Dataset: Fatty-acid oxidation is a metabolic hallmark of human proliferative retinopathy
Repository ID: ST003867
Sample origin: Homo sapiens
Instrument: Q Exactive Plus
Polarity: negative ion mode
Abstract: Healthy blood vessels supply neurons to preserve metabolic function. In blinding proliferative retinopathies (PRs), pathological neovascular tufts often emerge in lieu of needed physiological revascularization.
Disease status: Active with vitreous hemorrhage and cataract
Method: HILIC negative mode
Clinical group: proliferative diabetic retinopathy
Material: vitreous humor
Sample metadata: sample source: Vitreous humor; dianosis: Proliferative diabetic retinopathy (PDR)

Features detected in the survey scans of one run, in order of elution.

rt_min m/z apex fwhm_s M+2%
7.37 172.950 2.2e5 13 -
7.37 175.035 1.4e5 7 -
7.37 105.019 1.3e6 3 -
7.37 325.097 4.7e5 6 -
7.38 108.996 1.1e6 6 -
7.39 172.951 2.5e5 18 -
7.39 175.051 1.5e5 3 -
7.39 173.082 1.7e5 5 -
7.41 133.014 1.6e6 2 -
7.41 175.051 1.5e5 5 -
7.42 89.024 1.7e6 3 -
7.42 115.004 1.3e6 1 -
7.42 115.040 2.7e5 12 -
7.42 142.999 2.2e5 2 -
7.43 115.004 1.1e6 4 -
7.43 485.313 6.0e5 243 -
7.43 99.006 5.7e5 6 -
7.43 116.072 1.5e5 93 -
7.44 108.996 7.8e5 1 -
7.44 71.014 3.7e5 3 -
7.44 103.040 1.9e5 7 -
7.45 117.019 1.4e6 1 -
7.45 73.029 7.6e5 2 -
7.47 117.019 1.5e6 2 -
7.47 115.004 1.2e6 3 -
7.48 108.996 8.6e5 2 -
7.48 142.999 1.9e5 2 -
7.49 117.019 1.6e6 1 -
7.49 131.035 1.6e6 6 -
7.49 73.029 9.9e5 4 -
7.49 71.014 4.2e5 23 -
7.50 425.292 3.4e5 192 -
7.50 175.050 1.4e5 3 -
7.50 89.024 1.7e6 2 -
7.50 142.999 2.2e5 11 -
7.51 119.035 1.7e5 8 -
7.51 108.996 8.4e5 1 -
7.52 115.004 1.5e6 3 -
7.52 105.019 1.3e6 2 -
7.52 175.035 1.5e5 5 -
7.53 115.004 1.2e6 1 -
7.53 129.019 9.1e5 2 -
7.54 133.014 4.2e5 1 -
7.54 135.030 4.0e5 4 -
7.55 117.019 8.8e5 6 -
7.55 85.029 8.4e5 2 -
7.55 87.045 8.9e5 2 -
7.55 138.971 5.7e5 3 -
7.55 95.980 4.4e5 19 -
7.56 205.072 1.8e5 10 -
7.57 85.029 1.4e6 1 -
7.57 138.971 5.6e5 2 -
7.57 172.952 3.0e5 10 -
7.57 175.051 1.4e5 17 -
7.58 89.024 1.7e6 5 -
7.58 127.001 2.6e5 43 -
7.59 165.041 1.9e6 5 -
7.59 115.004 1.2e6 2 -
7.59 209.031 1.0e6 6 -
7.59 342.062 1.5e5 6 -
7.61 76.970 1.4e6 3 -
7.61 373.039 1.8e5 6 -
7.61 599.382 1.4e5 43 -
7.63 309.102 2.0e5 7 -
7.63 175.037 1.5e5 7 -
7.64 105.019 1.3e6 1 -
7.64 486.316 1.6e5 59 -
7.64 115.004 1.1e6 5 -
7.64 108.996 9.1e5 4 -
7.65 172.952 2.4e5 3 -
7.65 117.019 5.4e5 7 -
7.66 76.970 1.9e6 7 -
7.66 172.950 2.6e5 7 -
7.68 119.017 4.3e5 22 -
7.68 157.051 4.8e5 6 -
7.68 212.065 3.0e5 37 -
7.68 142.999 1.9e5 1 -
7.68 113.061 1.8e5 6 -
7.68 89.024 1.7e6 1 -
7.68 105.019 1.3e6 3 -
7.68 135.030 4.1e5 6 -
7.71 89.024 1.5e6 2 -
7.73 172.964 2.2e5 21 -
7.74 76.970 1.9e6 2 -
7.74 105.019 1.3e6 3 -
7.74 98.956 6.5e5 2 -
7.74 172.950 2.7e5 6 -
7.74 291.021 1.5e5 53 -
7.75 105.019 1.2e6 2 -
7.76 129.019 3.6e5 3 -
7.76 171.066 1.7e6 6 -
7.76 108.996 1.1e6 4 -
7.76 95.980 4.8e5 18 -
7.76 133.014 3.3e5 8 -
7.76 90.986 1.6e5 89 -
7.77 135.030 5.4e5 6 -
7.77 118.999 3.3e5 4 -
7.77 101.024 1.2e6 6 -
7.77 143.035 5.7e5 6 -
7.77 97.959 2.9e5 4 -
